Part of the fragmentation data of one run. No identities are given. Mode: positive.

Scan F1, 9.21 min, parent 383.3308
119.053, 494; 162.144, 623; 199.114, 564; 214.174, 623; 234.222, 752; 247.236, 999; 338.315, 893; 363.195, 552; 381.358, 564; 381.396, 494

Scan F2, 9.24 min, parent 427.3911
107.081, 594; 121.094, 575; 135.118, 575; 161.130, 550; 164.153, 550; 233.222, 594; 271.228, 607; 360.983, 601; 409.375, 999; 425.381, 620

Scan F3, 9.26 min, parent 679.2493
337.102, 444; 338.108, 150; 339.111, 37; 365.031, 28; 365.069, 56; 365.134, 999; 366.139, 253; 676.527, 27; 677.478, 39; 677.534, 47

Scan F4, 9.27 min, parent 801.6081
233.181, 55; 263.138, 81; 323.249, 129; 337.098, 69; 355.061, 56; 364.254, 61; 799.547, 99; 799.591, 102; 799.647, 72; 801.608, 999

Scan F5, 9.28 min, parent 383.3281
150.123, 110; 156.988, 118; 163.150, 63; 197.134, 102; 214.126, 91; 262.247, 95; 275.244, 87; 363.366, 79; 381.356, 113; 383.325, 999

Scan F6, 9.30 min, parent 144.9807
103.941, 190; 121.964, 999; 126.936, 43; 144.980, 635

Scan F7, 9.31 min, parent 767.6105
99.121, 149; 133.092, 124; 157.121, 121; 295.229, 134; 307.258, 130; 485.332, 353; 489.364, 147; 764.533, 112; 765.584, 999; 766.026, 122

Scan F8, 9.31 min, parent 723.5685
203.153, 37; 296.208, 35; 302.219, 36; 307.266, 37; 308.272, 53; 687.461, 37; 721.388, 46; 721.505, 153; 721.556, 473; 723.570, 999

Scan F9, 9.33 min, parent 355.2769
169.844, 70; 297.284, 66; 355.281, 999

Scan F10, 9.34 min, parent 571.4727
127.112, 158; 175.135, 141; 270.284, 155; 279.213, 166; 287.265, 149; 337.104, 241; 411.363, 999; 412.307, 162; 412.360, 441; 568.476, 141

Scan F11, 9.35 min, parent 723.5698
117.091, 45; 225.073, 36; 250.242, 48; 276.257, 40; 343.162, 40; 414.297, 38; 441.346, 45; 721.464, 78; 721.551, 598; 723.570, 999

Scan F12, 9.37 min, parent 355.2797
189.002, 757; 279.165, 871; 307.243, 614; 353.257, 999

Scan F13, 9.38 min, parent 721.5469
183.090, 88; 191.171, 103; 239.163, 95; 287.190, 91; 307.207, 114; 307.253, 230; 411.359, 140; 441.320, 103; 719.614, 96; 721.556, 999

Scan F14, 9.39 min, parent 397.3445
83.088, 30; 87.038, 45; 135.120, 31; 148.847, 34; 161.094, 51; 199.149, 30; 261.258, 69; 337.086, 38; 395.356, 123; 397.339, 999

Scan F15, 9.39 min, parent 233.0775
175.112, 120; 233.075, 999

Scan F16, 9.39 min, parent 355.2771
287.079, 999

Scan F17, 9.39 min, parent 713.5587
115.074, 33; 228.189, 49; 228.215, 41; 323.260, 92; 383.301, 34; 398.317, 39; 709.619, 39; 711.498, 72; 711.544, 62; 713.549, 999

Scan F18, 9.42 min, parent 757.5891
149.093, 29; 175.132, 31; 227.195, 79; 413.357, 29; 434.219, 28; 445.226, 92; 753.599, 36; 754.607, 66; 755.575, 40; 757.578, 999

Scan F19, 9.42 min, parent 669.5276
211.151, 52; 217.110, 63; 227.186, 45; 323.232, 68; 337.104, 45; 402.228, 43; 652.520, 42; 653.492, 42; 667.514, 76; 669.530, 999

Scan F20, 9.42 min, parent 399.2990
105.037, 648; 123.118, 189; 261.248, 513; 266.179, 513; 337.092, 419; 397.260, 527; 397.321, 864; 397.357, 999

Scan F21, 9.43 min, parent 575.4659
189.120, 163; 261.228, 187; 298.188, 174; 317.204, 185; 319.225, 999; 320.236, 166; 321.241, 417; 365.131, 385; 573.397, 211; 573.461, 311

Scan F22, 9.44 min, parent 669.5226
205.188, 31; 323.257, 28; 379.251, 31; 411.371, 28; 414.357, 34; 596.514, 29; 666.543, 28; 667.425, 31; 667.548, 37; 669.528, 999

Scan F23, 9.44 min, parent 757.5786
130.047, 45; 227.196, 75; 323.248, 82; 365.118, 46; 411.363, 90; 458.374, 47; 557.381, 62; 755.511, 68; 755.555, 114; 757.575, 999

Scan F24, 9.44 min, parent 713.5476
167.084, 42; 227.198, 35; 233.149, 35; 323.238, 37; 692.484, 37; 709.300, 44; 710.568, 59; 711.542, 52; 711.589, 35; 713.548, 999

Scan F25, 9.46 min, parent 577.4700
111.101, 64; 123.108, 68; 209.030, 69; 299.240, 105; 319.210, 123; 319.229, 112; 337.100, 75; 575.402, 236; 575.458, 762; 577.477, 999

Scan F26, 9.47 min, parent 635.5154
137.095, 91; 161.129, 92; 225.105, 118; 298.237, 85; 337.086, 136; 578.500, 91; 598.452, 92; 633.405, 200; 633.504, 668; 635.511, 999

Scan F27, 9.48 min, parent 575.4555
261.115, 16; 295.212, 14; 299.238, 12; 319.220, 82; 320.227, 52; 337.112, 40; 365.134, 36; 573.407, 17; 573.451, 15; 575.461, 999

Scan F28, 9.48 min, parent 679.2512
124.086, 38; 271.261, 37; 309.271, 44; 337.101, 391; 338.090, 65; 365.032, 36; 365.130, 999; 366.067, 50; 366.126, 143; 677.529, 565

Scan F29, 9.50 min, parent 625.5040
157.127, 21; 203.158, 19; 211.125, 19; 317.160, 28; 411.364, 56; 505.318, 19; 622.522, 29; 623.472, 91; 623.521, 27; 625.500, 999

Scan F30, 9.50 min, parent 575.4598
163.072, 635; 187.090, 559; 227.163, 652; 227.187, 677; 319.176, 660; 319.218, 923; 337.112, 559; 413.378, 821; 573.404, 703; 573.451, 999

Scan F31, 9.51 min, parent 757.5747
293.029, 53; 315.174, 56; 411.347, 107; 412.327, 53; 445.225, 117; 681.423, 49; 754.594, 54; 755.554, 77; 755.601, 227; 757.578, 999

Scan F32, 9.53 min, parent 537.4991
109.099, 114; 181.164, 121; 262.252, 999; 263.237, 188; 279.221, 125; 280.247, 304; 325.700, 107; 518.491, 353; 519.489, 276; 537.494, 216

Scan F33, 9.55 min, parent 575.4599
177.115, 42; 223.137, 33; 227.198, 94; 319.158, 36; 319.217, 245; 337.100, 36; 365.145, 43; 421.252, 32; 573.434, 38; 575.461, 999

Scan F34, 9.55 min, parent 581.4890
193.159, 305; 208.176, 260; 245.229, 292; 246.228, 305; 263.234, 585; 281.242, 999; 282.239, 338; 299.156, 309; 299.256, 910; 578.416, 256

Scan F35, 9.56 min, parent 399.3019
81.065, 96; 91.027, 129; 231.058, 107; 271.230, 146; 299.165, 111; 337.092, 111; 383.363, 157; 397.184, 92; 397.351, 118; 399.302, 999

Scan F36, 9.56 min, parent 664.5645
87.076, 69; 95.046, 88; 153.114, 67; 227.197, 999; 228.204, 139; 305.101, 66; 337.091, 66; 441.291, 71; 662.512, 140; 664.558, 430

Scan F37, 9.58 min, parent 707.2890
227.200, 148; 242.082, 45; 255.236, 40; 271.220, 37; 336.979, 39; 365.069, 80; 365.133, 999; 366.085, 70; 366.136, 165; 705.532, 54

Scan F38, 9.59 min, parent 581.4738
263.190, 21; 281.251, 29; 295.237, 24; 324.253, 21; 328.252, 22; 395.366, 39; 411.345, 29; 579.440, 25; 579.493, 24; 581.474, 999

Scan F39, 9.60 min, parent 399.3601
81.057, 756; 97.060, 729; 135.120, 756; 163.144, 999; 187.156, 770; 199.067, 648; 243.142, 878; 245.168, 729; 361.219, 675; 381.354, 729

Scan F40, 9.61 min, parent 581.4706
245.213, 36; 263.239, 37; 299.259, 30; 345.221, 26; 411.359, 99; 413.373, 50; 562.510, 25; 578.494, 29; 579.463, 57; 581.468, 999

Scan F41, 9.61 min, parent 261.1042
166.887, 106; 228.971, 92; 261.106, 999

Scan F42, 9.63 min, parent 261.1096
133.988, 177; 261.108, 999

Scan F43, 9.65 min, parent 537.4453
111.118, 86; 163.136, 86; 227.203, 153; 247.148, 75; 323.128, 82; 415.778, 76; 489.781, 79; 535.355, 79; 535.443, 110; 537.451, 999

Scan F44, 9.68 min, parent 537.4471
123.121, 35; 219.022, 49; 281.295, 49; 337.099, 35; 381.348, 46; 398.235, 45; 406.356, 53; 411.372, 53; 515.816, 41; 537.445, 999

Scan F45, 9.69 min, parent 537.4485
233.854, 35; 281.240, 31; 352.318, 29; 433.276, 29; 489.838, 29; 497.391, 29; 499.965, 36; 535.431, 30; 535.468, 48; 537.448, 999

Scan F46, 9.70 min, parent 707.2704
261.211, 48; 293.142, 49; 365.055, 47; 365.133, 999; 366.113, 150; 366.139, 130; 433.246, 53; 561.322, 57; 705.530, 72; 705.615, 53

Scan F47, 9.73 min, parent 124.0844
94.745, 51; 124.085, 999

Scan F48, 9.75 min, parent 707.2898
293.159, 50; 337.101, 128; 365.079, 258; 365.135, 999; 366.136, 256; 455.275, 102; 656.558, 56; 701.821, 51; 704.526, 58; 705.552, 77

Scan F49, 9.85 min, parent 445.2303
179.072, 177; 242.026, 258; 343.149, 129; 345.127, 149; 389.143, 146; 389.179, 269; 423.154, 163; 443.235, 166; 443.332, 280; 445.225, 999

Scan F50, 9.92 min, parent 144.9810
103.953, 84; 121.964, 999; 144.980, 594

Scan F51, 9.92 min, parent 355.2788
90.977, 101; 216.906, 110; 217.082, 113; 233.077, 140; 242.812, 53; 242.846, 113; 353.148, 200; 355.279, 999

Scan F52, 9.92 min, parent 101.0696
100.078, 126; 101.046, 84; 101.070, 999; 101.275, 52

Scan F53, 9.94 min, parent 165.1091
142.959, 105; 165.113, 999

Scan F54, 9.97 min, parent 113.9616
82.944, 71; 84.945, 38; 90.864, 48; 90.942, 92; 104.947, 64; 108.929, 47; 108.960, 115; 113.960, 999

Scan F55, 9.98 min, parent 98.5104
88.043, 450; 90.950, 647; 93.933, 338; 97.004, 999

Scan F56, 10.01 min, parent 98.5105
86.987, 999; 89.001, 766; 90.938, 266

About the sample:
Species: Homo sapiens
Instrument: maXis
Sample: method: reverse phase C18, positive ESI, maXis II; clinical group: deceased; material: skin swab; extract: 80% methanol; treatment: decomposition of donor body outdoors
Project: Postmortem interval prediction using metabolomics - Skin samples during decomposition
